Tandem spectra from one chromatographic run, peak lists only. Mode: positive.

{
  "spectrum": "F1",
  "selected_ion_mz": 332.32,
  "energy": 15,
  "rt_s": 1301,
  "data": [[52.43, 2.6], [72.89, 2.7], [91.05, 37.2], [92.06, 3.8], [93.04, 2.9], [105.09, 4.3], [120.47, 2.9], [122.96, 3.9], [138.02, 2.7], [138.95, 5.0], [151.33, 2.6], [152.29, 3.2], [192.84, 3.3], [240.26, 51.7], [241.26, 13.4], [261.05, 3.7], [272.50, 3.2], [332.32, 100.0]]
}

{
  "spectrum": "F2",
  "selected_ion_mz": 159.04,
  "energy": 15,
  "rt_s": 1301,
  "data": [[117.00, 100.0], [146.23, 77.8]]
}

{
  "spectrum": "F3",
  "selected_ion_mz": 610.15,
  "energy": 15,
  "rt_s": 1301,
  "data": [[73.05, 11.5], [147.06, 13.1], [221.08, 34.6], [222.08, 13.1], [266.99, 55.4], [267.99, 17.2], [268.99, 9.5], [281.04, 49.5], [282.04, 7.7], [282.05, 6.4], [283.04, 6.6], [326.96, 8.9], [355.06, 100.0], [356.06, 36.0], [357.06, 18.3], [357.06, 5.9], [400.97, 6.3], [415.02, 6.3]]
}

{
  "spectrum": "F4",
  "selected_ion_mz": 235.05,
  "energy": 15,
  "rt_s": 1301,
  "data": [[56.43, 63.8], [68.20, 45.4], [107.09, 48.6], [114.31, 42.5], [138.95, 51.6], [152.11, 66.8], [190.68, 100.0], [194.08, 60.7], [204.99, 60.7]]
}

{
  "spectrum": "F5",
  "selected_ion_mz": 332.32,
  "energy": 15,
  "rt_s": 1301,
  "data": [[91.05, 37.3], [92.06, 1.5], [138.95, 2.0], [139.95, 1.4], [162.98, 2.5], [164.96, 1.9], [189.00, 3.3], [198.98, 1.5], [201.00, 2.9], [219.01, 2.1], [230.04, 1.6], [240.26, 67.4], [241.26, 12.8], [250.99, 1.7], [258.19, 2.4], [279.23, 1.4], [332.32, 100.0]]
}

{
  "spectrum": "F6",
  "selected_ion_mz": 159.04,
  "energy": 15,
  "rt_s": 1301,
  "data": [[57.65, 41.2], [84.51, 100.0], [117.00, 76.3], [152.00, 44.1], [159.04, 44.1]]
}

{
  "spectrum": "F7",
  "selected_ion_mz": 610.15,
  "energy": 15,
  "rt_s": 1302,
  "data": [[73.05, 9.7], [147.06, 22.2], [207.03, 7.7], [221.08, 45.0], [222.08, 9.2], [265.02, 5.1], [266.99, 50.2], [267.99, 13.6], [268.00, 5.2], [281.04, 40.7], [282.04, 13.3], [326.96, 11.4], [355.06, 100.0], [356.06, 44.5], [356.06, 14.1], [357.05, 14.7], [400.97, 20.3], [610.16, 11.7]]
}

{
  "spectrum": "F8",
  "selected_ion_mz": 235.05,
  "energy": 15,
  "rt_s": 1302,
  "data": [[66.28, 100.0], [106.79, 55.8], [171.50, 38.5], [176.59, 32.7]]
}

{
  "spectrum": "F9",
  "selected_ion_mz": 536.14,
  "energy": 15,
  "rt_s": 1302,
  "data": [[73.05, 14.7], [147.06, 32.2], [207.03, 13.8], [237.36, 9.3], [248.98, 8.7], [265.01, 21.4], [281.04, 29.0], [281.04, 100.0], [282.05, 12.8], [283.04, 18.8], [326.95, 22.9], [327.95, 12.8], [341.01, 9.8], [356.80, 10.2], [415.02, 19.1], [496.64, 11.6], [504.08, 8.7], [528.46, 8.8]]
}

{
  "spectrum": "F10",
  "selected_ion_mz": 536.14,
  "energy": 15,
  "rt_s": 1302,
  "data": [[147.06, 20.4], [148.06, 6.0], [248.98, 8.6], [265.01, 9.4], [281.04, 100.0], [282.04, 24.7], [283.04, 21.5], [284.04, 6.5], [326.96, 26.9], [330.94, 5.9], [341.00, 6.4], [341.01, 9.9], [415.01, 11.5], [415.02, 17.7], [457.97, 7.7], [503.09, 7.6], [505.08, 6.6], [506.10, 6.8]]
}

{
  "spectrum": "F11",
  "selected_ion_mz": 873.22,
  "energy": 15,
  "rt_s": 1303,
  "data": [[78.89, 55.1], [83.53, 71.7], [107.55, 60.9], [118.22, 55.1], [137.30, 58.7], [140.09, 55.8], [140.27, 59.4], [216.45, 81.2], [310.36, 73.2], [311.54, 79.7], [447.04, 100.0], [485.66, 84.1], [517.15, 53.6], [538.69, 60.9], [556.19, 53.6], [629.55, 63.8], [718.99, 65.9], [759.43, 68.1]]
}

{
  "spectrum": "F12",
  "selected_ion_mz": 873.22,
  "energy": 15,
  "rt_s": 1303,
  "data": [[76.55, 71.4], [96.12, 78.0], [143.89, 72.5], [325.19, 71.4], [332.63, 52.7], [339.03, 55.9], [472.53, 61.5], [474.41, 64.8], [553.03, 68.1], [584.03, 100.0], [618.12, 63.7], [650.88, 51.7], [651.55, 94.5], [733.73, 62.6], [771.90, 81.3], [807.04, 65.9], [842.70, 56.1], [860.97, 53.9]]
}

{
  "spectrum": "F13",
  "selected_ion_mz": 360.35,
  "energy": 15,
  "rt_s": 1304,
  "data": [[57.08, 5.0], [57.17, 5.8], [57.84, 5.9], [60.45, 7.8], [67.24, 4.7], [71.05, 5.2], [91.05, 4.8], [91.05, 15.3], [94.39, 5.2], [101.59, 6.5], [118.48, 5.8], [125.20, 7.8], [141.73, 5.2], [184.27, 5.1], [232.94, 7.2], [268.29, 32.1], [310.45, 5.2], [360.35, 100.0]]
}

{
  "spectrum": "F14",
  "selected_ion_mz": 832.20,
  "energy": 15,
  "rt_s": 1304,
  "data": [[147.06, 18.4], [221.08, 39.8], [222.08, 7.9], [266.99, 32.4], [267.99, 10.2], [281.04, 52.7], [282.04, 9.9], [326.95, 10.1], [341.01, 25.4], [342.01, 11.4], [355.06, 100.0], [356.05, 11.6], [356.06, 25.8], [357.05, 17.7], [400.97, 7.8], [686.88, 7.7], [832.19, 10.8], [832.21, 15.1]]
}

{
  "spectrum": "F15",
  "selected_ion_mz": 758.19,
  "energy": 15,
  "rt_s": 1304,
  "data": [[73.05, 9.5], [147.06, 14.0], [207.03, 17.2], [221.08, 23.3], [266.99, 12.3], [281.04, 100.0], [282.04, 17.8], [283.04, 10.3], [326.95, 10.8], [341.01, 34.3], [342.00, 13.0], [343.00, 11.3], [355.06, 15.3], [400.97, 7.9], [415.02, 8.6], [429.07, 20.8], [503.09, 10.7], [758.19, 19.4]]
}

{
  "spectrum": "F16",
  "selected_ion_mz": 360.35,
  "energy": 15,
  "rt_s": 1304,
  "data": [[91.05, 23.9], [91.67, 1.9], [166.96, 2.0], [238.10, 2.3], [262.51, 1.7], [268.29, 17.8], [268.29, 23.7], [269.29, 5.3], [269.30, 9.5], [289.51, 1.9], [290.78, 2.0], [299.51, 2.5], [303.83, 3.5], [315.14, 1.5], [321.46, 3.6], [345.62, 2.7], [349.83, 2.9], [360.35, 100.0]]
}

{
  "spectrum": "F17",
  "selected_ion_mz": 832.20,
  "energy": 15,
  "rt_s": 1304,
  "data": [[147.06, 18.0], [207.03, 22.7], [221.08, 56.0], [266.99, 24.7], [267.99, 10.0], [281.04, 100.0], [282.04, 23.9], [283.04, 25.3], [327.96, 14.4], [341.00, 31.8], [341.01, 12.2], [355.06, 87.7], [356.06, 62.4], [357.05, 18.9], [358.06, 11.0], [415.02, 17.7], [697.67, 11.8], [832.20, 44.4]]
}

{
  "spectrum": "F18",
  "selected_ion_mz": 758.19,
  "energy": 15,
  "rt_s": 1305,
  "data": [[73.05, 6.8], [147.06, 12.3], [207.03, 7.8], [221.08, 13.9], [281.04, 100.0], [282.04, 28.9], [283.04, 14.0], [326.95, 7.5], [341.00, 36.7], [342.01, 10.8], [355.05, 9.3], [356.06, 7.2], [415.02, 9.7], [429.07, 8.2], [431.07, 6.8], [503.09, 16.8], [504.09, 7.2], [758.18, 27.2]]
}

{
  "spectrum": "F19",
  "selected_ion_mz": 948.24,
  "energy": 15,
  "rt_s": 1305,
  "data": [[51.07, 47.1], [71.50, 65.7], [95.64, 72.9], [97.32, 57.1], [99.03, 100.0], [109.16, 57.1], [145.88, 50.7], [162.48, 55.0], [166.30, 86.4], [233.24, 74.3], [465.03, 54.3], [590.28, 45.7], [599.99, 59.3], [646.15, 59.3], [779.16, 82.1], [822.66, 47.1], [865.38, 65.0], [923.78, 62.2]]
}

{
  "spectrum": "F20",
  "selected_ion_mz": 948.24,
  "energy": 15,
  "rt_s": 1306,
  "data": [[110.05, 37.7], [151.29, 100.0], [264.42, 21.7], [296.28, 22.6], [297.54, 26.4], [305.47, 29.7], [361.74, 26.4], [482.25, 29.7], [536.84, 32.5], [546.45, 24.5], [611.17, 26.9], [617.74, 24.1], [624.40, 34.0], [685.05, 23.6], [753.62, 30.7], [835.25, 31.1], [883.53, 36.8], [948.25, 25.5]]
}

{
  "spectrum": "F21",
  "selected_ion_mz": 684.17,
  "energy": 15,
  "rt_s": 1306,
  "data": [[73.05, 14.1], [147.06, 37.4], [207.03, 31.7], [221.08, 38.9], [222.08, 14.4], [266.99, 29.7], [281.04, 21.6], [324.97, 10.4], [341.01, 100.0], [342.00, 23.4], [342.01, 10.2], [343.00, 14.0], [355.06, 36.9], [356.06, 12.7], [400.97, 12.1], [429.07, 65.8], [430.07, 17.7], [684.17, 23.3]]
}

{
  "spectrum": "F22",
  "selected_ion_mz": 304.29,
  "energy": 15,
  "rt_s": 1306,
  "data": [[91.05, 13.6], [91.05, 24.6], [143.45, 7.3], [157.06, 8.5], [159.43, 11.8], [180.42, 7.9], [206.89, 18.8], [207.04, 7.3], [212.23, 18.5], [212.23, 42.7], [213.23, 16.5], [253.11, 8.8], [263.35, 14.1], [264.69, 15.0], [276.74, 6.5], [283.14, 12.3], [298.68, 8.2], [304.29, 100.0]]
}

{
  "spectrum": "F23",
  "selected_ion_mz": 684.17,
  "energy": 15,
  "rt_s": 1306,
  "data": [[73.05, 15.8], [147.06, 20.1], [207.03, 43.9], [221.08, 40.2], [266.99, 29.0], [281.04, 25.2], [324.98, 13.8], [341.01, 100.0], [342.01, 32.7], [343.01, 20.3], [355.06, 45.4], [356.06, 8.7], [400.97, 15.5], [401.97, 9.7], [429.07, 55.6], [430.08, 14.8], [431.07, 18.4], [684.17, 31.9]]
}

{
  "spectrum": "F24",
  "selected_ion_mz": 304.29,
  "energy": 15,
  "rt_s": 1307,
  "data": [[91.05, 7.3], [91.05, 17.5], [91.05, 24.9], [92.06, 7.3], [160.31, 9.3], [212.23, 46.3], [212.78, 13.0], [213.03, 5.0], [213.23, 30.2], [242.89, 5.0], [265.01, 7.3], [304.22, 8.6], [304.29, 100.0]]
}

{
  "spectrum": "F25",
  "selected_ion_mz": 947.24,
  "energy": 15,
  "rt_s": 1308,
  "data": [[63.17, 100.0], [77.78, 67.7], [77.89, 61.1], [81.05, 65.3], [83.15, 56.8], [176.86, 93.3], [183.94, 90.7], [210.58, 63.6], [314.99, 67.0], [329.01, 56.8], [391.46, 72.1], [399.38, 56.8], [547.60, 76.3], [573.61, 57.7], [792.75, 77.1], [860.30, 67.8], [914.85, 88.2], [941.04, 62.7]]
}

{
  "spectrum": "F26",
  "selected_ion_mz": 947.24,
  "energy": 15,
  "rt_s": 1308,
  "data": [[174.56, 45.7], [280.54, 37.1], [501.43, 81.0], [505.27, 38.1], [534.81, 100.0], [537.38, 49.5], [561.31, 49.5], [669.96, 50.5], [678.59, 40.9], [703.53, 92.4], [718.06, 64.7], [741.35, 49.5], [773.49, 44.8], [816.48, 42.8], [834.61, 45.7], [853.02, 48.6], [911.96, 56.2], [947.25, 46.7]]
}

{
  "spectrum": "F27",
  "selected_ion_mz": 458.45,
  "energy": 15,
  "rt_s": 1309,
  "data": [[54.33, 13.3], [56.10, 17.1], [98.37, 17.4], [113.96, 14.0], [131.42, 20.5], [141.62, 13.3], [145.52, 15.1], [176.03, 15.3], [183.63, 13.5], [214.52, 13.8], [227.09, 15.3], [252.40, 15.6], [252.87, 23.5], [362.22, 13.8], [366.40, 31.6], [402.05, 13.8], [424.82, 16.5], [458.45, 100.0]]
}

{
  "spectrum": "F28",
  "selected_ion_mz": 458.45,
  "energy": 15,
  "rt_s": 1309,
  "data": [[59.63, 10.8], [77.92, 6.9], [87.19, 6.5], [107.07, 6.2], [141.03, 5.8], [172.10, 5.8], [185.21, 8.1], [212.23, 64.4], [255.54, 8.1], [341.01, 9.2], [353.13, 6.2], [354.63, 6.7], [366.39, 58.7], [367.41, 8.1], [367.88, 10.0], [371.79, 13.8], [416.75, 12.7], [458.46, 100.0]]
}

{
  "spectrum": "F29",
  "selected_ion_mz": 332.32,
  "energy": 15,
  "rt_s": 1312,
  "data": [[65.55, 2.9], [73.19, 3.5], [84.77, 4.3], [91.05, 28.5], [92.06, 9.9], [101.14, 2.5], [104.81, 2.8], [117.36, 2.8], [122.95, 3.3], [160.69, 2.4], [161.67, 3.1], [240.26, 66.8], [241.26, 12.9], [269.99, 2.6], [276.83, 2.8], [290.35, 2.3], [305.40, 2.6], [332.32, 100.0]]
}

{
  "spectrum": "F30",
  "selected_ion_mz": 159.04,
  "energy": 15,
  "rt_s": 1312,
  "data": [[78.25, 100.0], [79.05, 70.3], [100.71, 40.6], [103.05, 40.6], [105.26, 37.8], [136.38, 37.8], [157.09, 70.3]]
}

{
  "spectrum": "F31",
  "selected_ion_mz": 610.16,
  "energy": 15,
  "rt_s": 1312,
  "data": [[147.06, 12.0], [221.08, 35.6], [222.08, 6.4], [265.01, 6.1], [266.99, 67.1], [267.99, 10.5], [268.99, 6.2], [281.04, 34.4], [282.04, 10.1], [283.04, 5.1], [326.95, 6.5], [327.95, 4.9], [355.06, 100.0], [356.05, 13.4], [356.06, 31.2], [357.05, 18.6], [400.97, 19.2], [610.15, 12.0]]
}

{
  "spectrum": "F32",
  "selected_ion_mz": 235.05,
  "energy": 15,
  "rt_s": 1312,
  "data": [[70.06, 33.3], [71.16, 33.3], [91.95, 100.0], [104.95, 61.9], [125.86, 100.0], [183.58, 71.2], [188.16, 38.1], [188.86, 38.1]]
}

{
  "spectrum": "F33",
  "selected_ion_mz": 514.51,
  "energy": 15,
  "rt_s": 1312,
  "data": [[186.39, 2.3], [190.49, 5.2], [240.26, 9.7], [240.26, 40.7], [240.77, 3.5], [241.27, 6.0], [265.02, 2.0], [269.28, 2.4], [380.41, 2.1], [395.22, 4.3], [422.45, 13.3], [422.46, 25.2], [423.45, 17.4], [424.65, 2.3], [426.04, 2.5], [428.37, 4.3], [472.48, 5.1], [514.51, 100.0]]
}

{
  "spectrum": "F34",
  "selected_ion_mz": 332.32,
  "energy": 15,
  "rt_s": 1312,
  "data": [[78.99, 1.7], [91.05, 20.1], [92.06, 4.1], [131.05, 1.3], [138.95, 3.0], [157.98, 1.1], [164.96, 1.5], [167.27, 2.0], [176.98, 1.2], [219.01, 1.6], [240.26, 53.1], [240.76, 1.8], [241.27, 11.4], [261.05, 2.4], [332.32, 100.0], [332.64, 1.7]]
}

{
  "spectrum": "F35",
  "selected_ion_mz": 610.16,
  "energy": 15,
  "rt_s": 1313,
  "data": [[73.05, 18.1], [147.06, 27.6], [149.04, 8.4], [221.08, 42.5], [222.08, 13.8], [266.99, 47.8], [267.99, 9.7], [267.99, 15.2], [281.04, 54.0], [281.05, 20.1], [283.03, 14.7], [326.95, 18.8], [355.06, 100.0], [356.06, 35.4], [357.05, 16.1], [400.97, 21.6], [401.96, 8.9], [610.16, 22.3]]
}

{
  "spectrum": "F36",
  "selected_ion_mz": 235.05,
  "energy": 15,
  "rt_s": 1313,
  "data": [[191.00, 44.4], [210.30, 41.0], [217.05, 25.4], [235.05, 100.0]]
}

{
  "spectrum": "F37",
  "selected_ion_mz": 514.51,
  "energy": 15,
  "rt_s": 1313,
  "data": [[205.22, 2.4], [226.24, 5.5], [227.17, 4.0], [240.26, 12.2], [241.26, 4.1], [316.07, 5.2], [326.95, 3.3], [367.36, 4.0], [422.45, 4.0], [422.46, 22.0], [423.46, 9.7], [423.94, 2.5], [425.47, 2.6], [437.99, 4.3], [477.97, 2.9], [480.09, 2.7], [514.46, 3.8], [514.51, 100.0]]
}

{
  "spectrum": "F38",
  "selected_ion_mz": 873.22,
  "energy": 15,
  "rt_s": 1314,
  "data": [[72.54, 55.8], [82.61, 56.5], [140.70, 58.7], [160.81, 54.3], [211.97, 56.5], [245.48, 52.2], [280.90, 85.5], [281.61, 71.0], [312.18, 58.7], [338.04, 59.4], [353.38, 100.0], [382.16, 63.0], [432.82, 51.5], [488.81, 53.6], [772.56, 70.3], [807.78, 51.5], [824.15, 62.3], [856.66, 77.5]]
}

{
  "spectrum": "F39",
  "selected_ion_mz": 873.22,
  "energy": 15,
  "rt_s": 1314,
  "data": [[385.23, 47.1], [417.54, 63.2], [418.02, 50.6], [428.95, 48.3], [446.04, 100.0], [446.68, 75.9], [472.54, 49.4], [496.63, 68.9], [525.80, 52.9], [526.54, 87.4], [554.03, 70.1], [555.55, 67.8], [666.86, 65.5], [667.81, 90.8], [730.05, 51.7], [780.89, 50.6], [803.03, 51.7], [849.50, 46.0]]
}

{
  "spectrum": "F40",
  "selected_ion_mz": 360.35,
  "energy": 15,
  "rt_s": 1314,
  "data": [[50.14, 10.7], [80.85, 9.8], [82.65, 8.3], [84.24, 10.1], [91.05, 32.3], [106.62, 9.1], [123.27, 10.3], [148.90, 8.3], [165.46, 12.8], [182.23, 8.8], [216.50, 9.4], [245.39, 8.9], [268.29, 34.1], [268.29, 39.8], [269.29, 15.2], [286.34, 12.4], [299.35, 9.7], [360.35, 100.0]]
}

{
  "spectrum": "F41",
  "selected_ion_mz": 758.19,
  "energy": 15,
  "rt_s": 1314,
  "data": [[73.05, 8.2], [147.06, 16.1], [207.03, 20.4], [221.08, 27.3], [281.04, 100.0], [282.04, 23.9], [283.04, 14.4], [326.96, 21.6], [341.01, 43.2], [342.01, 11.0], [355.06, 11.7], [415.02, 12.5], [416.03, 8.8], [429.07, 23.5], [430.06, 9.7], [503.09, 14.1], [504.09, 11.0], [758.19, 30.8]]
}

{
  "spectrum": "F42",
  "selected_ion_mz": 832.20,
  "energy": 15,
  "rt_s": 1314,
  "data": [[149.04, 9.8], [207.02, 7.3], [221.08, 67.8], [222.08, 15.5], [266.99, 28.6], [281.04, 97.2], [282.04, 24.0], [283.04, 12.7], [326.95, 14.1], [341.01, 32.1], [342.00, 14.0], [343.00, 7.2], [355.05, 100.0], [356.06, 27.5], [357.05, 33.0], [400.97, 7.7], [415.02, 8.0], [832.20, 42.9]]
}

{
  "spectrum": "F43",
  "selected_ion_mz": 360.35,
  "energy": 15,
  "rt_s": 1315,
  "data": [[61.69, 2.1], [80.06, 3.4], [91.05, 8.0], [91.06, 7.4], [180.58, 2.0], [203.31, 2.9], [215.58, 2.1], [219.05, 2.6], [222.56, 1.7], [263.28, 1.6], [268.27, 1.9], [268.29, 36.9], [268.61, 2.3], [269.29, 7.7], [301.53, 1.6], [360.35, 100.0]]
}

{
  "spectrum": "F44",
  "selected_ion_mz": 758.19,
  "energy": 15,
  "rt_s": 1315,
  "data": [[73.05, 16.2], [147.06, 29.4], [207.03, 25.6], [221.08, 40.8], [266.99, 16.5], [281.04, 100.0], [282.04, 17.5], [283.04, 35.7], [326.95, 8.8], [341.01, 70.8], [342.01, 14.8], [355.06, 21.9], [415.02, 29.0], [417.02, 9.3], [429.07, 24.3], [503.09, 18.0], [758.18, 27.1], [758.19, 12.6]]
}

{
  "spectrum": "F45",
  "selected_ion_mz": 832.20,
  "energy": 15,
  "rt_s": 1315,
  "data": [[147.06, 13.0], [207.02, 10.1], [207.03, 10.8], [221.08, 58.3], [222.08, 14.9], [266.99, 36.1], [281.04, 60.9], [282.04, 15.6], [326.95, 7.8], [341.01, 20.4], [342.01, 10.8], [355.06, 100.0], [356.05, 20.3], [357.05, 19.3], [357.06, 13.4], [400.97, 11.3], [429.07, 21.2], [832.20, 17.9]]
}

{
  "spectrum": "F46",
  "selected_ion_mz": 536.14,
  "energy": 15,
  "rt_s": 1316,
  "data": [[55.85, 7.8], [59.64, 10.6], [125.72, 7.8], [129.87, 8.8], [147.06, 14.8], [148.06, 12.6], [172.37, 11.8], [248.98, 9.1], [265.01, 11.9], [281.04, 100.0], [282.04, 24.2], [305.16, 8.7], [323.23, 7.9], [326.95, 16.6], [328.95, 10.9], [365.88, 8.4], [422.63, 12.0], [439.82, 8.2]]
}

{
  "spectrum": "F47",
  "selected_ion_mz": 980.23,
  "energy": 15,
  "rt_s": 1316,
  "data": [[147.06, 44.2], [207.03, 21.9], [221.08, 74.5], [281.04, 29.6], [281.04, 100.0], [282.04, 53.6], [326.95, 17.7], [341.01, 77.1], [343.00, 20.8], [355.05, 64.9], [415.02, 26.4], [429.07, 92.1], [430.07, 25.3], [431.07, 36.7], [503.08, 19.5], [503.09, 20.4], [713.08, 17.5], [980.23, 59.6]]
}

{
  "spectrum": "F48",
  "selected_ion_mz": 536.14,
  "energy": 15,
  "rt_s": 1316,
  "data": [[73.05, 5.3], [74.05, 5.7], [131.03, 9.0], [147.06, 41.3], [149.04, 17.3], [221.08, 14.2], [223.07, 8.7], [265.01, 8.8], [266.99, 17.3], [281.04, 100.0], [282.04, 36.1], [283.05, 8.4], [297.07, 8.2], [317.54, 12.3], [326.95, 21.9], [341.01, 12.7], [342.00, 5.5], [415.02, 15.8]]
}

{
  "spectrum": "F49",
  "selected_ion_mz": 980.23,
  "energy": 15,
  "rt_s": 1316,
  "data": [[73.05, 9.9], [207.02, 36.2], [221.08, 50.4], [281.04, 100.0], [282.04, 32.9], [283.04, 25.7], [341.01, 52.3], [343.00, 20.9], [355.06, 43.5], [356.06, 10.7], [357.06, 9.6], [415.02, 22.8], [429.07, 40.3], [430.07, 25.7], [503.08, 13.0], [504.08, 9.1], [980.21, 14.4], [980.23, 28.8]]
}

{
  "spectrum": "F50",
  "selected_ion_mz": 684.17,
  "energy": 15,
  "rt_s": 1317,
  "data": [[73.05, 12.2], [147.06, 14.2], [207.03, 27.2], [221.08, 36.4], [222.08, 10.4], [266.99, 9.1], [281.04, 20.7], [282.04, 7.4], [324.98, 20.8], [341.00, 100.0], [342.00, 27.0], [343.00, 20.4], [355.06, 35.8], [357.05, 7.8], [400.97, 16.1], [429.07, 48.5], [430.07, 23.3], [684.17, 15.3]]
}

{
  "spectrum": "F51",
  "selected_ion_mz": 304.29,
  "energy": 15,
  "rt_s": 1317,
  "data": [[91.06, 14.3], [111.70, 9.8], [112.24, 10.9], [130.67, 6.4], [140.07, 6.1], [159.04, 6.6], [191.04, 6.1], [212.23, 12.3], [212.24, 17.4], [213.23, 15.9], [216.18, 8.8], [220.68, 18.1], [245.74, 6.6], [264.17, 7.7], [289.22, 13.8], [299.91, 6.1], [304.28, 19.7], [304.29, 100.0]]
}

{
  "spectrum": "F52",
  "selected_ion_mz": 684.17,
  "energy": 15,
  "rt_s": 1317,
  "data": [[73.05, 10.9], [147.06, 30.8], [207.03, 33.9], [221.08, 37.8], [266.99, 23.4], [267.99, 14.6], [268.99, 8.7], [281.04, 30.1], [341.00, 100.0], [342.00, 16.0], [342.01, 20.1], [343.01, 16.2], [355.06, 40.4], [400.97, 8.9], [401.96, 9.2], [429.07, 57.2], [430.07, 30.5], [684.17, 24.7]]
}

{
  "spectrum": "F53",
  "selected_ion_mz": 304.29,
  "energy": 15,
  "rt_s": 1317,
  "data": [[58.07, 8.2], [91.06, 53.5], [110.20, 16.1], [115.46, 9.1], [145.43, 9.3], [148.97, 12.3], [154.12, 7.0], [157.02, 11.9], [157.58, 9.1], [207.65, 7.0], [212.13, 13.2], [212.23, 72.4], [213.23, 18.7], [213.24, 12.0], [238.18, 16.9], [269.97, 7.8], [283.32, 27.6], [304.29, 100.0]]
}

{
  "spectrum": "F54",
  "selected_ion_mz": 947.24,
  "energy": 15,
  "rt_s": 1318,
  "data": [[120.62, 56.2], [141.86, 48.8], [164.46, 47.5], [174.68, 80.6], [183.92, 93.8], [196.57, 55.0], [275.10, 48.8], [275.44, 56.9], [295.90, 65.0], [417.10, 81.2], [507.56, 55.0], [562.42, 52.5], [617.10, 100.0], [629.06, 50.6], [832.54, 55.6], [835.89, 51.9], [876.53, 51.9], [947.24, 85.6]]
}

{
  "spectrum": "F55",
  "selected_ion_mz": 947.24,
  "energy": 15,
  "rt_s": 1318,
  "data": [[68.84, 50.1], [116.45, 100.0], [142.32, 61.1], [400.46, 50.1], [447.36, 56.1], [623.89, 91.7], [631.12, 39.9], [669.68, 55.2], [671.15, 39.9], [682.72, 48.4], [687.55, 50.1], [737.37, 60.3], [775.47, 48.4], [780.34, 47.5], [807.04, 57.7], [812.46, 45.0], [916.88, 39.9], [947.39, 64.5]]
}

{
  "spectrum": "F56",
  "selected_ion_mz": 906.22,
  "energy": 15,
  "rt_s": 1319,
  "data": [[170.47, 20.0], [175.69, 18.3], [207.03, 20.0], [221.08, 40.1], [221.08, 20.8], [266.99, 24.1], [281.04, 56.5], [341.01, 79.8], [342.00, 33.6], [343.00, 37.4], [355.06, 74.0], [356.06, 40.1], [421.84, 23.5], [429.07, 100.0], [430.07, 53.8], [431.07, 17.1], [474.63, 23.1], [906.22, 30.7]]
}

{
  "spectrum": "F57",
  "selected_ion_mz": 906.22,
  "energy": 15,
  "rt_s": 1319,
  "data": [[73.05, 24.7], [147.06, 46.6], [207.03, 43.3], [221.08, 39.3], [222.08, 18.2], [266.99, 22.9], [281.04, 49.0], [282.04, 23.5], [341.01, 100.0], [342.01, 17.8], [343.01, 18.1], [355.06, 93.0], [429.07, 84.5], [430.07, 42.9], [431.07, 14.5], [432.07, 15.1], [906.21, 13.6], [906.22, 18.0]]
}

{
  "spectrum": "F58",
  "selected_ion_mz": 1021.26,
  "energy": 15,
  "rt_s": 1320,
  "data": [[65.82, 58.8], [78.04, 98.3], [86.35, 62.3], [104.30, 63.9], [163.39, 62.3], [194.88, 86.1], [271.04, 88.5], [272.12, 70.5], [273.10, 59.8], [358.95, 78.7], [367.06, 60.6], [581.44, 67.2], [615.40, 64.7], [661.32, 100.0], [824.63, 76.9], [853.41, 64.7], [906.32, 60.6], [1006.21, 67.2]]
}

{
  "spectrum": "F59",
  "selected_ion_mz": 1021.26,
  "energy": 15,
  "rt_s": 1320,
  "data": [[188.77, 42.4], [202.91, 50.5], [213.46, 79.8], [274.79, 40.4], [329.36, 39.4], [525.27, 100.0], [550.29, 43.4], [561.41, 40.4], [595.97, 55.6], [601.31, 57.6], [602.14, 53.5], [605.09, 45.5], [663.26, 44.4], [768.70, 90.9], [769.25, 45.5], [937.17, 45.5], [958.15, 44.4], [990.36, 49.5]]
}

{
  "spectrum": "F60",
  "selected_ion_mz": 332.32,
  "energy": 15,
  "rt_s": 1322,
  "data": [[55.10, 2.6], [58.07, 2.1], [85.89, 2.0], [91.05, 24.8], [92.06, 3.0], [105.76, 2.0], [106.78, 2.0], [119.08, 2.6], [141.79, 2.4], [166.82, 2.4], [218.48, 2.0], [219.01, 2.4], [235.64, 2.0], [240.26, 49.6], [241.26, 9.5], [248.38, 2.0], [317.37, 2.1], [332.32, 100.0]]
}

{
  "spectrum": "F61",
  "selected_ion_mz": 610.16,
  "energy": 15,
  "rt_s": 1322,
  "data": [[73.05, 10.1], [147.06, 21.2], [207.03, 5.7], [221.08, 36.9], [222.08, 5.3], [222.08, 9.1], [265.01, 6.2], [266.99, 64.3], [267.99, 27.5], [268.99, 7.3], [281.04, 50.7], [282.04, 10.2], [355.06, 100.0], [356.05, 27.2], [357.06, 21.0], [400.97, 27.1], [401.97, 8.8], [610.16, 7.2]]
}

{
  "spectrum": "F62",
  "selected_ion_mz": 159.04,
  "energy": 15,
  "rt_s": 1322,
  "data": [[60.12, 51.4], [81.19, 100.0], [92.34, 82.9], [115.02, 42.9], [135.59, 42.9], [135.88, 51.4], [140.00, 68.6]]
}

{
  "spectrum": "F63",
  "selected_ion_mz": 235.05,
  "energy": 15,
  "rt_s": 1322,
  "data": [[145.19, 54.1], [153.98, 83.7], [156.96, 100.0], [194.44, 86.5]]
}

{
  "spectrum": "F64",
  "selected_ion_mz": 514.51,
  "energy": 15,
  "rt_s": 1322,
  "data": [[84.08, 6.9], [91.05, 3.5], [110.90, 3.5], [200.42, 6.6], [212.23, 9.6], [226.24, 3.7], [240.26, 13.1], [241.26, 4.8], [336.74, 4.5], [382.38, 10.2], [398.18, 3.7], [422.46, 38.1], [423.46, 23.0], [423.48, 3.5], [445.40, 8.4], [495.45, 3.6], [501.20, 4.1], [514.51, 100.0]]
}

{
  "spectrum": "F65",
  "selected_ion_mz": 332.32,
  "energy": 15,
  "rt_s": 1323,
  "data": [[91.05, 28.3], [92.06, 1.2], [119.08, 1.1], [122.95, 1.2], [134.95, 1.1], [141.96, 1.7], [163.63, 1.1], [182.99, 1.4], [194.97, 1.6], [209.58, 1.2], [240.26, 52.4], [241.26, 9.2], [270.05, 1.6], [325.22, 1.3], [332.32, 100.0]]
}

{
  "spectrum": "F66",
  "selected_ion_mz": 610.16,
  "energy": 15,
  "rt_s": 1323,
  "data": [[73.05, 10.4], [147.06, 12.6], [147.07, 9.2], [221.08, 31.7], [222.08, 7.6], [250.96, 5.6], [266.99, 62.3], [267.99, 16.7], [268.99, 6.4], [281.04, 34.6], [283.04, 5.3], [298.78, 5.3], [326.95, 7.4], [355.06, 100.0], [356.06, 43.9], [357.05, 16.3], [400.97, 18.3], [401.97, 5.4]]
}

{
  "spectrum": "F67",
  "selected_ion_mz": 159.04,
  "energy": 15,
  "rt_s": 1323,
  "data": [[62.99, 100.0]]
}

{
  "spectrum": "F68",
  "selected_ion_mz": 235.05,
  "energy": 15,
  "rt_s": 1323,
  "data": [[80.05, 41.4], [97.06, 33.7], [138.95, 100.0], [147.08, 34.5], [161.90, 25.9], [235.05, 55.2]]
}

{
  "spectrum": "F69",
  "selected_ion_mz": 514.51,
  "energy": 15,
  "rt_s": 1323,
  "data": [[91.05, 2.7], [117.99, 2.7], [149.22, 3.9], [197.24, 3.4], [197.57, 3.5], [240.26, 30.4], [257.24, 15.6], [324.35, 2.4], [328.23, 8.1], [358.34, 2.6], [422.45, 72.1], [423.40, 2.3], [423.46, 9.1], [424.22, 3.4], [424.45, 4.2], [424.47, 2.2], [514.51, 100.0], [514.74, 4.2]]
}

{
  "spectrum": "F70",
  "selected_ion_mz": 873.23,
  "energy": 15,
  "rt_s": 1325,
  "data": [[221.08, 49.2], [288.00, 58.4], [339.04, 84.6], [340.03, 46.1], [340.51, 61.5], [341.70, 43.1], [342.52, 43.1], [366.53, 61.5], [394.04, 46.1], [419.54, 47.7], [420.54, 43.1], [448.03, 100.0], [449.03, 50.8], [472.54, 49.2], [497.04, 43.1], [500.04, 70.8], [552.24, 92.3], [555.51, 44.6]]
}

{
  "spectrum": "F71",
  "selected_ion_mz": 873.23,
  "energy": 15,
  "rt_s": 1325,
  "data": [[177.05, 61.2], [235.05, 100.0], [313.54, 92.0], [314.01, 78.7], [346.43, 46.7], [373.68, 74.7], [392.57, 45.3], [446.04, 57.3], [447.03, 74.7], [471.54, 72.0], [472.53, 50.7], [528.54, 40.0], [553.04, 98.7], [554.03, 61.3], [660.05, 68.0], [717.03, 38.7], [724.34, 38.7], [873.23, 40.0]]
}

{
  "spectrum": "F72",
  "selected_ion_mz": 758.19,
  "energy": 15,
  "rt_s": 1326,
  "data": [[147.06, 35.5], [207.03, 17.5], [221.08, 26.9], [281.04, 100.0], [282.04, 23.9], [282.05, 12.8], [283.04, 6.7], [283.04, 8.3], [326.95, 10.1], [341.01, 55.3], [342.00, 9.3], [355.05, 8.6], [356.06, 9.7], [415.02, 17.0], [429.07, 10.7], [504.08, 7.2], [505.08, 8.4], [758.19, 20.4]]
}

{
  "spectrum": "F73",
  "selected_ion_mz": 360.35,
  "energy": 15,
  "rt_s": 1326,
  "data": [[71.09, 2.3], [88.52, 2.6], [91.05, 10.9], [92.06, 12.1], [98.02, 3.4], [101.86, 3.7], [120.09, 3.0], [245.61, 10.0], [251.51, 3.9], [254.13, 3.1], [268.28, 5.7], [268.29, 27.8], [269.29, 7.9], [270.30, 5.4], [287.10, 4.0], [293.54, 2.8], [294.58, 3.0], [360.35, 100.0]]
}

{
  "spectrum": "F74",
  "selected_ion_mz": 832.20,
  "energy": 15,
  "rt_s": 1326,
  "data": [[147.06, 9.6], [207.03, 15.8], [221.08, 56.6], [222.07, 11.6], [266.99, 33.7], [267.99, 13.0], [281.04, 61.8], [282.04, 11.2], [283.04, 7.3], [326.95, 9.1], [341.00, 41.2], [355.06, 100.0], [356.05, 18.8], [356.06, 45.6], [357.05, 15.4], [415.02, 13.0], [429.07, 10.2], [832.21, 49.0]]
}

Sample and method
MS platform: Waters SYNAPT G2-S
